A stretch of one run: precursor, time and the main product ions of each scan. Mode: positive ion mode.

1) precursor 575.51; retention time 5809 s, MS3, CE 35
171.0446 5
175.0072 24
177.1776 17
179.1489 5
185.0266 6
189.0644 13
191.1931 5
192.9670 3
199.1507 5
205.0735 3
207.0701 7
221.1368 8
235.0525 8
237.1660 6
239.0185 67
243.4026 3
245.2393 21
261.1833 3
263.3183 100
265.3972 9
313.2932 9
319.4191 53
337.6241 4
449.5099 6
483.6717 4
501.5717 56
519.5358 17
539.5615 3

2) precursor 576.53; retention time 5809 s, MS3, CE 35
175.0773 26
177.1247 10
189.1889 9
195.2263 8
199.0619 6
203.3719 9
207.1472 11
209.3292 12
215.1583 6
219.2582 8
221.2089 11
237.3410 12
239.0264 95
245.1902 23
249.1607 16
255.3416 8
259.3558 7
261.2806 7
263.2614 91
265.3649 6
297.4663 8
301.2020 22
313.4252 12
319.3836 100
359.3287 6
483.7148 15
501.5330 33
519.3311 9

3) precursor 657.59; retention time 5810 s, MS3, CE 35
327.0443 10
375.4127 7
516.4958 5
598.4861 100

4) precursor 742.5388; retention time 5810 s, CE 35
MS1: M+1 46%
601.5321 100

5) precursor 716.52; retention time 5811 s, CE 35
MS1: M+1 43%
575.5142 100

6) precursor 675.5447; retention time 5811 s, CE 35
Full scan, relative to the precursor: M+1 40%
253.2463 1
305.3572 2
391.3903 1
439.4583 3
483.5466 1
515.4862 2
598.4430 12
656.9283 34
657.6714 100
670.4810 1

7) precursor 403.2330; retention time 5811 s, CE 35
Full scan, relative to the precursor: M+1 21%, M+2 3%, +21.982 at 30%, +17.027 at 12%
212.8118 2
217.0295 1
268.9225 6
272.9477 10
328.9125 100
361.0473 11

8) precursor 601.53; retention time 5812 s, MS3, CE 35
173.0495 3
175.0690 6
187.0105 3
199.1537 3
219.1386 8
237.3946 3
245.3717 8
247.1768 24
249.3459 7
259.4260 5
263.3281 51
265.2704 100
277.2948 6
283.3144 7
301.3177 16
319.2694 67
321.3218 7
331.4893 3
335.4388 3
339.3721 13
345.4485 3
387.5890 7
403.2479 5
405.6890 3
491.6541 4
509.6372 11
527.5554 34
545.6600 20

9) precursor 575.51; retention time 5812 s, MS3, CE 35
162.8659 8
164.8883 5
174.9566 19
181.2906 7
185.3978 6
189.0340 12
201.1029 5
203.3175 8
221.0382 19
232.9931 6
237.3227 5
239.0851 70
245.3772 34
250.8975 8
263.2578 100
265.2068 13
277.3312 7
283.3152 18
301.1091 5
313.5450 8
319.3199 77
335.2676 5
337.2561 7
371.5549 8
455.7327 5
477.4028 6
501.5350 63
519.2802 9

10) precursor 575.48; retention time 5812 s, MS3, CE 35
163.1040 13
171.1369 7
172.9473 5
175.2145 18
177.0367 5
189.0989 14
193.0162 5
203.1646 7
207.2175 7
213.3172 5
219.1974 5
221.0908 8
227.1023 4
239.1178 49
245.3467 32
249.3362 10
263.2064 100
265.2628 4
283.2664 12
297.1879 4
301.3748 6
313.2230 14
319.3483 78
335.2857 13
361.4071 10
483.6689 9
501.5579 46
519.2501 9

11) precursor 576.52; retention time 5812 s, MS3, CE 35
167.3701 6
175.0647 6
179.3093 5
189.1501 23
193.1769 8
199.2280 10
201.2023 5
203.0897 6
220.9547 7
239.1225 54
245.2846 42
263.2155 100
264.4586 9
265.3269 10
277.2919 11
281.2565 6
291.1133 5
293.4640 5
297.2357 7
301.2940 9
313.4286 11
319.2997 98
320.3961 6
335.4643 8
465.3972 5
483.2095 6
501.5377 33
519.5159 22

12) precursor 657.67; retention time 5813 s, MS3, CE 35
175.5640 33
183.7573 10
236.3353 14
474.4379 22
598.0210 100
598.6724 38

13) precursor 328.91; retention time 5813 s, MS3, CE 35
156.8681 3
185.1464 7
212.8088 34
216.8155 17
259.0205 16
268.7163 36
272.8802 100

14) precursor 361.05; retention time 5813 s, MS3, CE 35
162.2638 1
184.8165 17
259.0023 100
286.6992 23

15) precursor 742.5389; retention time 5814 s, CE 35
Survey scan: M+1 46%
601.5521 7
602.7256 16
603.6009 100
646.8375 1

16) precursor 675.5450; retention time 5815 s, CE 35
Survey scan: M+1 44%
209.1066 1
329.7779 3
331.1269 1
364.4116 2
405.3444 1
447.0882 1
465.1956 1
492.9905 4
559.2479 2
598.4274 5
599.2282 3
616.2875 2
632.6409 1
657.4681 100
658.5530 24

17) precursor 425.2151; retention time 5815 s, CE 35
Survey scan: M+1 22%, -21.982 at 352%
281.2220 6
309.1387 2
365.2245 100
369.2242 5

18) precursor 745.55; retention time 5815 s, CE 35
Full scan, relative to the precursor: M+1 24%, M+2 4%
601.8524 5
602.5331 16
603.6851 32
604.6601 100
639.4277 1
727.8293 1

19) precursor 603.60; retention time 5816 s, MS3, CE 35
177.1472 8
191.1056 14
203.1233 18
205.8875 19
207.1900 35
218.3880 14
243.5632 9
245.0877 16
246.1513 26
261.5167 13
263.2258 81
264.0903 59
265.4026 100
266.1957 98
267.2246 17
295.2924 24
301.8047 16
302.4282 19
303.3903 22
320.3828 74
321.5370 39
322.2415 21
336.4026 14
339.5197 78
430.7028 15
510.7212 34
528.4661 13
529.7695 22

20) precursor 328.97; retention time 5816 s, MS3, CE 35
128.9614 3
132.0548 4
156.8157 20
174.8805 5
184.9049 5
212.8224 22
216.7471 12
258.7370 6
268.9207 17
272.8735 100
300.7320 1

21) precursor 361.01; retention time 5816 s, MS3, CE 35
184.7927 4
258.9454 100
287.0493 6

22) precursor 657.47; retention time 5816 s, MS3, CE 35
184.0653 8
210.9409 13
218.9530 3
264.4290 7
474.6863 64
598.4772 100

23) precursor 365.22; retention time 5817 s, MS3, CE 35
179.0323 3
235.0870 11
253.1949 4
309.1174 100
309.7281 2

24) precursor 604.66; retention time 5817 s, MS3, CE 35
247.0980 62
264.2380 100
265.3580 66
266.4135 18
322.1561 33
339.3288 27
340.4226 71
528.5314 60
530.7900 32

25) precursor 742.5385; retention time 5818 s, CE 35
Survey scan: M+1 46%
601.6487 14
602.8419 42
603.5995 100
726.5506 1

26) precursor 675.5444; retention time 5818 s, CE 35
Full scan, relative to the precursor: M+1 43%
393.2032 1
475.5801 3
547.5900 1
572.7703 1
573.4981 1
598.2385 2
599.1831 1
630.8215 2
657.4767 100
658.5861 32

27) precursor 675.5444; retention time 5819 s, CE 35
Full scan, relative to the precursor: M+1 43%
263.1487 7
332.1657 4
340.2448 3
353.4218 2
360.2379 3
361.1230 6
387.0909 5
393.7946 5
395.3040 3
405.3397 3
409.2665 2
424.0725 5
431.3483 3
435.3101 3
489.4471 7
494.6644 13
521.9206 4
534.6579 4
561.3940 5
567.3475 12
588.5809 6
589.6640 3
600.5449 8
601.7288 4
603.6854 3
632.6096 6
658.5442 56
659.7021 100

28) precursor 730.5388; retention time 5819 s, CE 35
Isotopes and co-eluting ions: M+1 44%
575.5037 4
580.6898 1
589.6083 100

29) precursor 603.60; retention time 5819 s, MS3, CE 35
178.5108 22
187.3077 7
193.3937 19
202.2448 9
207.6381 19
222.3705 36
245.4375 38
247.1290 28
249.5865 8
250.1977 8
259.0989 5
263.4245 18
265.2926 38
266.2994 100
267.3822 35
320.3035 13
321.4861 5
323.1978 33
339.4814 15
341.4608 9
415.4540 12
510.5226 6
529.3185 43
547.5421 24

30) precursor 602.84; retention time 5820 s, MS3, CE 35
236.0675 56
246.3626 94
264.3795 32
265.2888 100
266.1445 9
320.5050 10
321.2748 42
483.2656 20
528.2598 26
529.5631 35

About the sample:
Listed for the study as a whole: food metagenome, blank sample
MS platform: LTQ-FT (Thermo Fisher Scientific)
Sample: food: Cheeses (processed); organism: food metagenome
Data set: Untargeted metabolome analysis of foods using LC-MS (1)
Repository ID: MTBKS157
